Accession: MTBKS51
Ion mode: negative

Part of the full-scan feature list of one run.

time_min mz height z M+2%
0.76 245.066 1.5e2 - -
0.77 326.903 7.5e2 - -
0.77 410.861 6.1e2 - -
0.77 328.901 2.5e2 - -
0.77 830.671 1.7e2 - -
0.77 145.933 7.8e1 - -
0.78 380.842 1.4e3 - -
0.78 548.763 1.2e3 1 49
0.78 464.803 1.1e3 - -
0.78 632.724 1.0e3 - -
0.78 800.645 9.4e2 - -
0.78 716.684 8.9e2 1 74
0.78 802.646 6.9e2 - -
0.78 884.608 6.3e2 - -
0.78 634.723 5.1e2 - -
0.78 968.568 4.9e2 - -
0.78 1138.495 4.6e2 - -
0.78 466.803 4.6e2 - -
0.78 970.571 4.5e2 - -
0.78 1222.459 4.1e2 - -
0.78 1052.530 3.9e2 - -
0.78 1220.452 2.8e2 1 -
0.78 1140.505 2.2e2 - -
0.78 888.611 1.9e2 - -
0.78 112.987 1.7e2 - -
0.78 1560.309 1.7e2 - -
0.78 636.720 1.6e2 - -
0.78 720.683 1.6e2 - -
0.78 280.911 1.6e2 - -
0.78 364.870 1.4e2 - -
0.78 700.711 1.1e2 - -
0.78 1431.355 8.5e1 - -
0.79 296.881 1.6e3 1 28
0.79 212.923 5.6e2 - -
0.79 382.842 4.7e2 - -
0.79 928.751 8.8e1 - -
0.79 638.681 7.3e2 - -
0.79 724.641 4.4e2 - -
0.79 130.960 2.9e2 - -
0.79 760.831 1.3e2 - -
0.79 214.921 1.1e2 - -
0.80 128.959 3.0e3 - -
0.80 470.764 7.1e2 - -
0.80 472.760 3.2e2 - -
0.80 814.571 2.8e2 - -
0.80 424.990 1.8e2 - -
0.80 676.865 1.2e2 - -
0.80 129.966 1.1e2 - -
0.81 257.067 5.5e2 - -
0.81 131.084 3.0e2 - -
0.81 341.028 1.6e2 - -
0.81 454.780 9.2e1 - -
0.81 1296.427 6.6e1 - -
0.82 173.103 1.1e3 1 -
0.82 104.035 8.2e2 - -
0.83 131.047 4.8e2 - -
0.83 154.064 1.1e2 - -
0.84 108.904 5.6e2 - -
0.84 110.901 3.9e2 - -
0.84 127.052 2.3e2 - -
0.84 333.061 1.9e2 - -
0.85 135.923 2.7e2 - -
0.85 504.760 1.8e2 - -
0.85 128.037 1.2e2 - -
0.85 406.771 6.2e1 - -
0.85 245.044 3.5e2 - -
0.85 232.899 1.5e2 - -
0.85 195.054 1.5e2 - -
0.85 469.786 1.4e2 - -
0.85 368.831 1.3e2 - -
0.85 489.720 7.7e1 - -
0.85 159.967 6.3e1 - -
0.86 197.920 2.7e2 - -
0.86 259.024 1.5e2 - -
0.87 102.057 7.0e1 - -
0.89 602.999 2.2e2 1 -
0.89 165.043 7.7e1 - -
0.89 703.944 6.6e1 - -
0.89 107.995 6.2e1 - -
0.90 353.090 1.1e2 - -
0.90 738.928 8.8e1 - -
0.91 126.909 1.0e2 - -
0.92 565.044 7.3e2 - -
0.92 316.743 2.0e2 - -
0.93 232.893 2.9e2 - -
0.93 535.037 8.9e1 - -
0.94 575.011 4.4e2 - -
0.94 1297.203 2.8e2 - -
0.94 1262.224 2.2e2 - -
0.94 606.068 1.8e2 - -
0.94 261.074 1.7e2 - -
0.94 945.119 1.4e2 - -
0.94 478.040 1.1e2 - -
0.94 262.062 1.0e2 - -
0.94 267.074 7.4e1 - -
0.94 763.186 7.2e1 - -
0.94 922.096 6.7e1 - -
0.95 781.194 2.6e3 1 -
0.95 341.103 1.7e3 - -
0.95 422.023 1.4e3 - -
0.95 601.131 1.3e3 - -
0.95 1161.264 1.2e3 1 -
0.95 683.221 1.1e3 - -
0.95 566.155 9.8e2 1 -
0.95 440.088 8.7e2 1 -
0.95 1503.382 6.4e2 1 -
0.95 379.084 6.3e2 - -
0.95 819.141 5.7e2 - -
0.95 943.250 4.6e2 - -
0.95 517.138 4.3e2 - -
0.95 917.123 4.3e2 1 -
0.95 342.114 4.0e2 - -
0.95 1004.217 3.6e2 1 -
0.95 376.040 3.5e2 - -
0.95 719.195 3.4e2 - -
0.95 539.135 3.2e2 - -
0.95 378.089 2.9e2 - -
0.95 423.032 2.7e2 - -
0.95 1323.316 2.5e2 - -
0.95 179.058 2.5e2 - -
0.95 242.080 2.5e2 - -
0.95 643.169 1.9e2 - -
0.95 603.148 1.8e2 - -
0.95 879.180 1.4e2 - -
0.95 736.131 1.3e2 - -
0.95 821.145 1.3e2 - -
0.95 505.053 1.2e2 - -
0.95 760.067 1.2e2 - -
0.95 551.182 1.1e2 - -
0.95 135.923 1.1e2 - -
0.95 1325.325 1.1e2 - -
0.95 913.251 1.1e2 - -
0.95 835.110 8.4e1 - -
0.95 1079.189 7.8e1 - -
0.96 404.102 1.9e3 1 -
0.96 337.077 2.9e2 - -
0.96 424.023 2.6e2 - -
0.96 209.067 2.5e2 - -
0.96 737.076 1.2e2 - -
0.96 570.059 1.1e2 - -
0.96 176.031 1.0e2 - -
0.96 310.954 7.0e1 - -
0.96 115.003 3.8e2 - -
0.96 955.080 1.6e2 - -
0.96 491.992 8.5e1 - -
0.98 710.935 1.2e2 - -
0.99 133.014 3.4e2 1 -
1.00 232.888 2.1e2 - -
1.00 612.957 8.4e1 - -
1.01 566.047 1.0e2 - -
1.02 602.999 8.8e1 - -
1.03 535.031 6.4e1 - -
1.04 377.083 7.9e1 - -
1.12 503.167 7.1e1 - -
1.21 306.078 2.8e2 - -
1.23 175.025 2.6e2 - -
1.23 344.035 9.9e1 - -
1.23 493.955 8.0e1 - -
1.28 493.950 7.4e1 - -
1.31 422.022 9.8e2 - -
1.31 424.024 2.1e2 - -
1.31 643.169 7.1e1 - -
1.33 456.954 6.6e1 - -
1.34 493.951 8.3e1 - -
1.34 337.078 9.8e1 - -
1.38 690.015 8.3e1 - -
1.38 1152.010 7.5e1 1 46
1.39 739.039 1.2e2 - -
1.39 758.010 1.1e2 1 -
1.39 770.965 6.7e1 - -
1.39 690.027 6.4e1 - -
1.40 1130.003 6.4e1 1 -
1.40 274.993 6.2e1 - -
1.40 362.029 8.4e1 - -
1.41 358.319 1.1e2 - -
1.41 259.015 8.7e1 - -
1.41 565.039 6.6e1 1 -
1.41 1421.128 6.2e1 - -
1.42 361.037 1.7e2 - -
1.42 358.599 9.3e1 - -
1.43 357.998 3.3e3 - -
1.43 815.987 7.6e1 - -
1.44 1024.141 7.9e2 1 40
1.45 703.063 3.1e2 1 37
1.45 718.025 2.0e2 1 26
1.45 456.949 1.1e2 - -
1.45 457.965 1.0e2 - -
1.45 344.032 9.8e1 - -
1.45 210.088 6.1e1 - -
1.46 665.106 2.2e2 - -
1.46 637.108 6.9e1 - -
1.46 143.048 6.9e1 - -
1.47 306.075 7.3e2 1 9
1.47 272.090 2.0e2 1 -
1.47 254.080 1.3e2 - -
1.47 288.066 6.8e1 - -
1.48 666.077 1.9e2 - -
1.48 128.037 6.2e1 - -
1.52 1021.135 1.6e2 1 26
1.53 540.052 3.0e2 1 6
